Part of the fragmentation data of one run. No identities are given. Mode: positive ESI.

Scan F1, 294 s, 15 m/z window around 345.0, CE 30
strong (>30%): 77.042 91.058 93.037 329.323
medium (5-30%): 57.071 58.066 61.011 67.055 69.071 75.027 79.022 81.070 83.086 95.016 95.086 97.101 105.074 323.276 330.326 339.274 341.285 342.260

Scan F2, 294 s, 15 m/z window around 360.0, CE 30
strong (>30%): 93.037
medium (5-30%): 55.055 57.071 67.055 69.071 75.027 81.070 83.086 90.977 91.755 95.086 107.053 107.086 109.101 111.117 121.101 129.019 133.101 150.951 185.081 323.277 339.272

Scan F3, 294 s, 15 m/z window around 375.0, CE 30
strong (>30%): 57.071 67.055 72.082 81.070 83.086 91.058 93.037 93.070 95.086 109.101 149.023 222.969 266.958 323.021 355.070
medium (5-30%): 55.055 69.071 75.027 123.081 238.964 280.264 363.309

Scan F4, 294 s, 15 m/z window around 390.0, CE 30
strong (>30%): 149.023 197.201
medium (5-30%): 55.055 57.071 67.055 69.071 71.086 81.071 83.086 93.037 93.070 95.086 97.102 107.086 109.102 123.117 150.027 167.034 167.056 198.185 377.352 383.205

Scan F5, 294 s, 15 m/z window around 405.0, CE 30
strong (>30%): 57.071 69.071 71.086 81.070 83.086 93.037 95.086 107.050 107.086 109.102 191.118 402.134
medium (5-30%): 51.941 55.055 75.027 93.071 97.065 97.102 105.071 119.086 121.102 123.117

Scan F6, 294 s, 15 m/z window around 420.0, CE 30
strong (>30%): 57.071 71.086 85.102 119.086 149.023
medium (5-30%): 51.941 67.055 69.070 72.089 81.070 89.060 93.037 95.086 109.101 121.029 127.148 133.086 150.027 167.034 413.265 417.345 419.316

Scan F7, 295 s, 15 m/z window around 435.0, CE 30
strong (>30%): 57.071 69.070 73.729 81.070 89.060 90.977 91.761 93.037 95.086 97.102 98.985 107.086 109.101 119.086 123.080 131.085 164.961 191.106 259.767 293.308 304.052 359.542

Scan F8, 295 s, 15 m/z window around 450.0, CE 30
strong (>30%): 71.086 149.023 428.134 445.163
medium (5-30%): 57.071 69.070 80.949 81.070 83.086 89.060 93.037 95.086 97.102 105.070 109.102 123.081 154.050 167.033 226.893 336.803 429.136 446.164

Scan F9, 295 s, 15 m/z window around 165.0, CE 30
strong (>30%): 90.948 104.964 109.065 122.974 132.959 161.060 161.096 163.039
medium (5-30%): 72.045 72.938 81.070 84.960 89.071 95.050 105.070 107.086 117.070 119.951 123.080 137.060 150.969 163.112

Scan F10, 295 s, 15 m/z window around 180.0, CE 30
strong (>30%): 51.941 79.022 81.070 95.086 105.034 107.086 119.951 121.101 123.081 132.959 134.956 149.023 150.951 152.967 159.013 163.039 163.977 168.962 173.079 177.956
medium (5-30%): 61.011 93.070

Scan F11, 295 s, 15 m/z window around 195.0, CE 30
strong (>30%): 57.071 69.071 74.097 81.070 83.086 89.060 95.050 95.086 100.076 107.086 109.101 121.101 135.044 135.117 139.112 167.070 191.085 194.117 195.174
medium (5-30%): 55.055 58.066 119.086

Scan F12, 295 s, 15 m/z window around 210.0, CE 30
strong (>30%): 149.023
medium (5-30%): 57.071 69.071 81.070 95.049 95.086 107.086 109.101 121.029 121.101 141.000 150.027 158.027 202.963 209.153
weak (<5%): 67.055 83.086 93.070 119.086 135.117 207.174 209.116

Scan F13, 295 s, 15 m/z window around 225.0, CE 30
strong (>30%): 90.977 93.070 224.128 225.043
medium (5-30%): 57.071 58.066 69.071 79.055 81.070 95.050 95.086 109.101 121.065 121.101 141.000 161.096 165.055 192.962 219.046 219.174 222.112 223.062

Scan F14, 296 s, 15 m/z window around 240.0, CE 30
strong (>30%): 57.071 58.066 81.070 239.070
medium (5-30%): 55.055 67.055 69.071 83.086 93.037 95.086 107.086 109.102 121.101 123.117 208.883 218.868 226.893 233.153 235.169 237.079 237.148 240.073

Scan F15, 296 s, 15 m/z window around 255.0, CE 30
strong (>30%): 51.941 55.055 57.071 67.055 69.071 71.086 81.070 83.086 93.037 93.070 95.086 97.102 98.984 107.086 109.101 113.021 121.101 123.117 209.117 218.868 249.184 251.161

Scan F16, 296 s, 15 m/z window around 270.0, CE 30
strong (>30%): 51.941 57.071 67.055 69.071 71.086 81.070 83.086 88.076 93.037 95.086 97.102 109.101 121.101 218.868 261.148 265.178
medium (5-30%): 85.102 107.086 123.117 133.101 219.868 236.878

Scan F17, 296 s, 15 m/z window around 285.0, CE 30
strong (>30%): 55.055 57.071 67.055 69.070 81.070 83.086 95.086 97.102 109.101 149.023 218.868 283.029 283.263
medium (5-30%): 71.086 93.037 93.070 107.086 121.101 123.117 220.884 251.070 280.262

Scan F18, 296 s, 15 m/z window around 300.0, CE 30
strong (>30%): 299.062
medium (5-30%): 55.055 57.071 58.066 67.055 69.071 81.070 83.086 91.055 93.037 95.086 107.086 109.101 121.101 218.868 266.999 279.232 283.029 293.209 295.225 299.163 300.062

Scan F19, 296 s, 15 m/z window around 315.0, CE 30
strong (>30%): 57.071 77.042 81.071 93.037 209.117 237.112 255.122
medium (5-30%): 67.055 69.071 71.086 75.027 83.086 91.059 95.086 109.101 111.044 121.101 218.869 238.116 293.174 299.062 311.184

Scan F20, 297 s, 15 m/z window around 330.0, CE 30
strong (>30%): 93.037 325.292
medium (5-30%): 75.027 95.016 95.086 326.294
weak (<5%): 55.055 57.071 67.055 69.071 81.070 83.086 94.036 95.034 97.102 98.985 107.052 109.101 111.047 123.117 163.039 218.868

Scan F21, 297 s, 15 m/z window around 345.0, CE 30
strong (>30%): 77.042 91.058 93.037 329.323
medium (5-30%): 57.071 58.066 61.011 67.055 69.071 75.027 79.022 81.070 83.086 95.086 97.102 105.074 109.102 323.276 330.326 339.273 341.285 342.259

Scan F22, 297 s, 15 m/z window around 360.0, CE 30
strong (>30%): 93.037
medium (5-30%): 55.055 57.071 67.055 69.071 71.086 75.027 81.070 83.086 90.977 91.058 93.070 95.086 97.101 107.053 107.086 109.101 121.101 135.117 323.276 339.272 355.071

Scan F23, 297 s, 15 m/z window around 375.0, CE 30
strong (>30%): 81.070 91.058 93.037 95.086 355.069
medium (5-30%): 55.055 57.071 67.055 69.071 72.081 73.047 75.027 83.086 89.060 109.101 123.081 266.959 280.263 285.009 356.072 363.307 372.231

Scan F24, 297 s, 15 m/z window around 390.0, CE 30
strong (>30%): 149.023 197.201
medium (5-30%): 55.055 57.071 67.055 69.071 71.086 81.071 83.086 93.037 95.086 105.034 107.086 109.101 119.085 121.101 123.081 123.117 150.027 167.034 198.186 377.351

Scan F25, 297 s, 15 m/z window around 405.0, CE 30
strong (>30%): 55.055 57.071 67.055 71.086 81.070 83.086 93.037 93.070 95.086 99.080 105.070 107.049 107.086 109.102 121.101 191.118 199.072 402.134 403.134
medium (5-30%): 69.071 111.044 123.080

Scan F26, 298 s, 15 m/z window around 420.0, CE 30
strong (>30%): 57.071 71.086 85.102 119.086 149.023
medium (5-30%): 51.941 55.055 67.055 69.071 81.070 89.060 91.054 93.037 93.070 95.086 109.101 120.089 123.080 127.148 150.026 275.165 417.345

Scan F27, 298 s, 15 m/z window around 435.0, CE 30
strong (>30%): 57.071 69.071 81.070 83.086 89.060 90.977 95.086 109.101 121.029 158.964
medium (5-30%): 51.941 93.070 98.984 119.086 123.080 123.116 127.148 133.086 159.118 194.322 226.951 285.198

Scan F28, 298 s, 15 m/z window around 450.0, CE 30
strong (>30%): 149.023 428.134 445.159
medium (5-30%): 55.055 57.071 69.071 71.086 81.070 83.086 89.060 93.037 95.086 107.086 123.117 150.026 167.033 184.956 267.066 321.077 429.136 435.149 446.162

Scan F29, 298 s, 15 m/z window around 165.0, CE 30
strong (>30%): 72.938 84.960 90.948 104.964 109.065 122.974 123.081 132.959 161.060 161.096 163.039
medium (5-30%): 51.941 72.045 81.070 89.071 95.050 105.070 107.086 119.951 137.060 150.969 163.112

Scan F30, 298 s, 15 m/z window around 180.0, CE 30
strong (>30%): 51.941 61.011 79.022 81.070 93.070 95.086 102.948 105.034 107.086 119.951 121.101 123.080 132.959 134.956 149.023 150.951 152.966 159.013 163.977 168.961 173.078 177.956

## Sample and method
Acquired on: Thermo Q Exactive Orbitrap
Material: small molecule standard mixes
Run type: standard
Method: positive ion mode, C18 reversed phase
Run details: chromatography: Reversed phase; Thermo Hypersil GOLD aQ C18 (100 x 2.1mm,1.9um); sample source: standards (STD); pulldowngroup: standards
Study: The native small molecule interaction landscape of transcription factors and essential enzymes in E. coli
